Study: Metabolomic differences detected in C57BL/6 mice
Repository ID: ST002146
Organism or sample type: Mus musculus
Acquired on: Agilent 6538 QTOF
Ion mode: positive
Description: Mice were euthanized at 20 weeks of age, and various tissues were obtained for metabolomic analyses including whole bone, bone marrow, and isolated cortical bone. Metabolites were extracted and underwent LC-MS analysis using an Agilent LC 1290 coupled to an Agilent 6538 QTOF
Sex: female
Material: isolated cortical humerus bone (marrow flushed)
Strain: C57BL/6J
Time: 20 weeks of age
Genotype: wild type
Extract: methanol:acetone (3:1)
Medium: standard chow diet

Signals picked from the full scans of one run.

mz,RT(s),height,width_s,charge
297.164,35,1.5e3,27,-
355.148,37,2.0e3,11,-
262.129,37,1.5e3,40,-
226.152,38,7.0e3,42,-
217.097,38,6.4e3,8,-
126.973,38,2.4e3,10,-
113.105,38,1.9e3,19,-
369.258,38,1.7e3,30,-
434.939,38,1.7e3,15,-
184.977,40,7.3e3,39,-
188.026,40,3.9e3,39,-
245.095,40,2.2e3,40,-
189.010,40,1.6e3,8,-
349.176,40,1.6e3,29,-
267.113,40,1.5e3,26,-
298.971,41,2.9e3,11,-
204.058,41,2.7e3,37,-
311.923,41,1.6e3,15,-
203.061,41,1.5e3,8,-
437.190,41,1.4e3,29,-
190.039,42,2.4e3,14,-
838.824,42,1.4e3,7,-
162.996,44,8.9e3,41,-
274.058,44,1.9e3,14,-
177.010,44,1.8e3,23,-
323.039,44,1.5e3,40,-
213.144,45,1.6e3,16,-
708.504,49,1.8e3,8,-
666.364,50,4.0e3,5,-
553.251,50,3.4e3,8,-
576.326,50,3.3e3,7,1
682.358,52,7.4e3,5,-
693.449,52,2.1e3,8,-
623.369,53,5.7e3,7,-
317.203,53,4.8e3,5,-
442.252,53,4.5e3,5,-
550.620,53,4.5e3,5,-
433.251,53,4.3e3,5,-
421.310,53,3.4e3,5,-
582.327,53,2.0e3,5,-
333.201,53,1.9e3,5,-
633.429,53,1.5e3,5,-
435.171,53,1.4e3,8,-
383.215,55,8.5e3,4,-
637.383,55,7.0e3,7,-
667.360,55,2.1e3,8,-
711.386,55,1.8e3,7,-
580.348,55,1.7e3,7,-
368.417,56,9.1e3,4,-
332.325,56,8.7e3,4,-
697.402,60,1.1e4,10,-
505.328,60,1.0e4,5,-
295.111,60,9.9e3,8,-
277.210,60,9.7e3,5,-
397.195,60,9.7e3,7,-
656.525,60,9.5e3,5,-
315.174,60,8.6e3,5,-
635.444,60,7.6e3,8,-
408.362,60,7.2e3,8,-
129.051,60,6.3e3,4,-
384.305,60,5.9e3,11,-
105.068,60,5.1e3,5,-
686.534,61,1.0e4,10,-
813.405,61,9.7e3,10,-
226.152,61,8.8e3,5,-
113.031,61,8.0e3,7,-
331.204,61,7.5e3,5,-
361.229,61,7.3e3,7,-
196.128,61,6.4e3,4,-
438.369,61,6.2e3,11,-
128.140,61,6.2e3,8,-
830.405,61,5.8e3,7,-
593.356,61,5.8e3,7,-
212.140,61,5.7e3,8,-
335.216,61,5.6e3,12,-
223.150,61,4.7e3,10,-
409.164,61,4.6e3,8,-
824.373,61,4.2e3,7,-
505.172,63,9.2e3,7,-
702.527,63,8.3e3,14,-
303.135,63,7.7e3,11,-
147.100,63,7.3e3,8,-
340.265,63,7.0e3,5,-
166.083,63,4.2e3,10,-
167.152,63,4.0e3,10,-
371.159,64,1.1e4,7,-
121.086,64,1.0e4,11,-
867.367,64,9.7e3,12,-
399.207,64,7.7e3,12,-
264.075,64,6.1e3,10,-
305.130,64,5.5e3,8,-
172.130,64,4.1e3,29,-
546.417,64,4.0e3,5,-
495.146,65,8.7e3,8,-
321.123,65,8.1e3,10,-
368.223,65,4.4e3,8,-
744.573,65,3.8e3,11,-
701.256,65,3.6e3,5,-
435.178,65,3.5e3,11,-
588.208,67,9.6e3,10,1
606.226,68,5.2e3,8,-
717.549,68,3.5e3,12,-
288.062,68,2.2e3,5,-
707.477,70,7.2e3,10,-
730.557,70,6.5e3,34,1
606.217,70,4.8e3,19,-
354.244,71,1.0e4,8,1
574.424,71,7.6e3,12,1
681.413,71,3.9e3,11,-
463.274,71,2.9e3,12,-
378.227,72,5.0e3,29,-
775.444,74,7.1e3,10,1
767.523,74,3.3e3,8,-
682.539,74,2.3e3,10,-
590.420,75,5.4e3,10,-
398.270,75,2.8e3,11,-
636.619,75,2.5e3,5,-
548.533,76,9.1e3,8,-
622.605,76,8.8e3,10,1
599.480,76,4.2e3,14,-
974.693,76,2.5e3,10,-
727.411,78,1.1e4,12,1
566.541,78,8.6e3,8,-
599.489,78,4.7e3,12,-
536.495,78,4.4e3,5,-
639.395,78,4.0e3,10,-
726.567,78,3.9e3,8,-
259.114,78,3.0e3,12,-
176.150,78,2.5e3,14,-
311.198,79,9.7e3,15,-
246.163,79,8.4e3,15,-
536.278,79,8.1e3,27,-
634.445,79,6.2e3,15,-
652.468,79,6.1e3,10,-
391.201,79,5.7e3,12,-
774.582,79,5.6e3,15,1
328.230,79,5.3e3,23,-
615.224,79,5.1e3,11,-
546.303,79,4.9e3,11,-
645.592,79,4.7e3,16,-
128.069,79,4.5e3,12,-
926.594,79,4.2e3,16,-
492.310,79,3.6e3,8,-
658.603,79,3.5e3,7,-
458.250,79,2.7e3,8,-
684.558,79,2.7e3,10,-
226.142,79,2.1e3,10,-
628.493,80,8.8e3,8,-
528.262,80,8.8e3,8,1
475.253,80,8.2e3,10,1
882.574,80,6.8e3,11,1
433.215,80,5.4e3,14,-
253.158,80,5.2e3,16,-
411.227,80,4.7e3,18,-
653.339,80,4.5e3,8,-
763.597,80,4.0e3,8,-
229.149,80,3.5e3,16,-
282.183,80,3.3e3,10,-
818.611,80,3.3e3,20,-
761.580,80,2.9e3,10,-
544.297,80,2.7e3,5,-
771.439,82,1.0e4,12,1
196.128,82,5.4e3,7,-
407.196,82,4.6e3,14,-
735.330,82,4.4e3,18,-
251.060,82,4.0e3,18,-
700.547,82,3.5e3,14,-
435.229,82,3.5e3,14,-
315.137,82,3.4e3,18,-
601.210,82,3.4e3,5,-
770.590,82,3.3e3,7,-
547.116,82,3.2e3,14,-
166.083,82,3.1e3,14,-
238.138,82,3.1e3,10,-
425.210,82,2.8e3,19,-
300.175,82,2.5e3,8,-
180.100,82,2.3e3,10,-
337.123,83,7.5e3,15,-
839.565,83,6.4e3,11,-
852.593,83,5.9e3,15,1
114.088,83,5.6e3,15,-
127.048,83,5.5e3,14,-
259.108,83,4.4e3,37,-
687.537,83,3.9e3,14,-
469.176,83,3.5e3,14,-
218.134,83,3.4e3,10,-
736.330,83,3.4e3,8,-
206.035,83,3.4e3,16,-
210.068,83,3.2e3,11,-
117.105,83,2.9e3,11,-
344.254,83,2.8e3,10,-
451.219,83,2.7e3,10,-
440.199,83,2.6e3,14,-
511.122,83,2.5e3,5,-
329.150,83,2.4e3,8,-
359.216,83,2.0e3,5,-
264.075,85,8.3e3,14,-
683.421,85,6.5e3,10,-
458.071,85,5.6e3,15,-
302.191,85,2.8e3,19,-
431.197,85,2.7e3,18,-
303.135,86,9.9e3,30,-
436.086,86,5.0e3,15,-
659.272,86,4.8e3,19,-
646.494,86,4.6e3,15,-
372.252,86,4.3e3,25,-
658.505,86,3.8e3,11,-
220.090,86,3.7e3,22,-
517.107,86,3.7e3,18,-
508.146,86,3.6e3,15,-
371.239,86,3.6e3,8,-
434.105,86,3.4e3,22,-
690.522,86,3.1e3,18,-
697.366,86,2.6e3,5,-
149.030,86,2.5e3,12,-
270.071,86,2.5e3,8,-
230.034,87,4.7e3,34,-
529.142,87,4.4e3,12,-
657.291,87,4.2e3,14,-
569.101,87,4.1e3,15,-
637.383,87,3.5e3,8,-
175.012,87,3.0e3,11,-
229.101,87,2.8e3,8,-
744.573,87,2.1e3,18,-
297.086,89,5.0e3,11,-
719.348,89,4.4e3,12,-
691.454,89,2.9e3,14,-
260.122,89,2.7e3,14,-
117.101,89,2.5e3,16,-
325.030,90,1.0e4,16,-
273.040,90,8.1e3,12,-
535.119,90,5.8e3,20,-
882.600,90,5.7e3,10,-
364.164,90,5.1e3,38,-
498.014,90,4.0e3,8,-
420.090,90,3.6e3,18,-
857.131,90,3.5e3,11,-
769.461,90,3.3e3,22,-
675.326,90,2.6e3,18,-
681.250,90,2.5e3,20,-
550.244,90,2.3e3,10,-
567.253,90,2.2e3,19,-
515.132,90,2.2e3,10,-
348.163,90,2.2e3,8,-
196.128,90,2.2e3,10,-
720.123,90,1.7e3,7,-
727.449,91,1.0e4,12,1
301.122,91,7.4e3,46,1
591.080,91,6.1e3,15,-
707.486,91,5.0e3,11,-
723.496,91,3.4e3,22,-
609.089,91,3.2e3,11,-
742.108,91,3.0e3,12,-
442.076,91,2.4e3,23,-
648.618,91,2.1e3,11,-
703.237,91,1.9e3,18,-
240.176,93,5.6e3,15,-
763.376,93,4.8e3,8,-
706.108,93,4.5e3,14,-
681.413,93,4.3e3,15,-
566.226,93,4.2e3,18,-
476.057,93,3.3e3,8,-
226.100,93,3.1e3,23,-
767.523,93,2.3e3,10,-
725.443,93,2.3e3,10,-
530.126,93,2.1e3,8,-
285.124,93,2.0e3,14,-
630.343,93,1.8e3,12,-
341.113,94,5.0e3,29,-
257.097,94,4.8e3,35,-
101.058,94,4.2e3,16,-
539.092,94,4.0e3,15,-
849.409,94,3.1e3,11,-
854.574,94,2.9e3,18,-
244.121,94,2.4e3,14,-
576.033,95,2.3e3,16,-
358.235,95,2.1e3,18,-
508.045,95,2.1e3,16,-
859.495,97,8.3e3,16,1
845.637,97,6.4e3,14,-
403.031,97,5.3e3,22,-
557.102,97,4.6e3,23,-
441.068,97,3.2e3,10,-
354.034,97,2.5e3,18,-
620.091,97,2.2e3,10,-
623.073,97,1.7e3,12,-
761.580,97,1.6e3,11,-
532.323,98,5.6e3,19,1
504.297,98,4.6e3,20,-
284.179,98,4.1e3,18,-
401.051,98,3.7e3,22,-
904.519,98,2.2e3,11,-
505.172,98,2.0e3,18,-
537.043,98,1.9e3,12,-
581.069,98,1.7e3,15,-
146.115,98,1.6e3,16,-
191.028,98,1.5e3,11,-
820.592,100,9.2e3,37,1
783.551,100,7.9e3,15,-
551.175,100,2.1e3,14,-
397.195,100,1.7e3,8,-
706.515,101,2.3e3,11,-
470.058,101,2.1e3,14,-
295.147,101,2.1e3,19,-
427.026,101,1.9e3,20,-
471.069,101,1.8e3,14,-
558.104,101,1.6e3,11,-
605.036,101,1.6e3,12,-
357.025,102,5.6e3,22,-
751.507,102,4.1e3,14,-
725.433,102,3.4e3,34,-
483.186,102,2.5e3,14,-
241.996,102,2.2e3,12,-
162.123,102,1.8e3,12,-
309.985,102,1.7e3,16,-
792.562,104,9.5e3,30,1
425.009,104,6.3e3,22,-
893.432,104,5.0e3,10,1
761.474,104,3.4e3,14,-
813.485,104,2.1e3,25,-
492.997,104,1.9e3,27,-
853.591,104,1.4e3,16,-
458.287,105,6.2e3,20,1
317.153,105,2.7e3,23,-
110.093,105,2.1e3,11,-
807.406,105,1.6e3,14,-
295.087,105,1.5e3,8,-
601.312,105,1.5e3,12,-
790.586,105,1.4e3,20,-
320.139,106,2.4e3,11,-
150.123,106,2.2e3,26,-
348.027,106,1.9e3,12,-
981.487,106,1.4e3,27,-
430.259,108,8.5e3,22,1
204.013,108,3.2e3,10,-
403.024,108,2.5e3,10,-
746.558,108,2.5e3,26,-
162.996,108,2.4e3,19,-
184.977,108,2.4e3,12,-
790.576,108,2.0e3,16,-
898.598,108,1.9e3,30,-
505.297,108,1.7e3,16,-
231.117,109,2.5e3,23,-
472.353,109,2.4e3,10,-
905.513,110,6.2e3,25,1
838.583,110,3.6e3,22,-
548.321,110,3.2e3,18,-
510.250,110,3.0e3,15,-
402.229,110,1.9e3,16,-
869.477,112,7.0e3,14,-
453.786,112,6.8e3,34,-
810.551,112,4.5e3,41,1
937.459,112,3.4e3,15,1
628.485,112,2.2e3,15,-
740.602,112,1.7e3,14,-
229.149,112,1.6e3,15,-
589.534,112,1.5e3,8,-
839.573,113,3.3e3,19,-
646.600,113,2.7e3,8,-
630.614,113,2.3e3,14,-
370.007,113,1.6e3,12,-
957.528,113,1.5e3,11,-
658.603,113,1.5e3,15,-
611.203,113,1.5e3,8,-
674.630,113,1.5e3,7,-
644.585,115,5.2e3,15,1
824.682,115,4.2e3,10,-
538.511,115,2.7e3,22,-
643.076,115,2.3e3,7,-
463.267,115,2.0e3,16,-
327.052,116,1.0e4,10,-
133.084,116,9.9e3,16,-
412.237,116,7.7e3,11,2
469.063,116,6.4e3,12,-
631.112,116,5.9e3,12,1
377.024,116,5.6e3,12,-
275.141,116,5.0e3,25,-
177.107,116,4.1e3,15,-
648.618,116,4.1e3,29,1
142.979,116,3.4e3,34,-
507.277,116,3.3e3,20,-
520.506,116,2.3e3,26,-
479.081,116,2.3e3,5,-
632.624,116,2.2e3,27,-
630.605,116,2.1e3,27,-
399.006,117,9.3e3,11,-
385.137,117,8.4e3,15,-
240.149,117,7.4e3,14,-
864.615,117,6.1e3,12,1
307.059,117,5.6e3,14,-
830.635,117,5.0e3,10,-
383.038,117,4.9e3,20,-
551.036,117,4.5e3,8,-
485.030,117,4.0e3,25,-
503.056,117,3.4e3,10,-
345.145,117,3.1e3,38,-
545.028,117,3.0e3,10,-
637.058,117,2.9e3,11,-
162.109,117,2.8e3,16,-
650.639,117,2.6e3,50,-
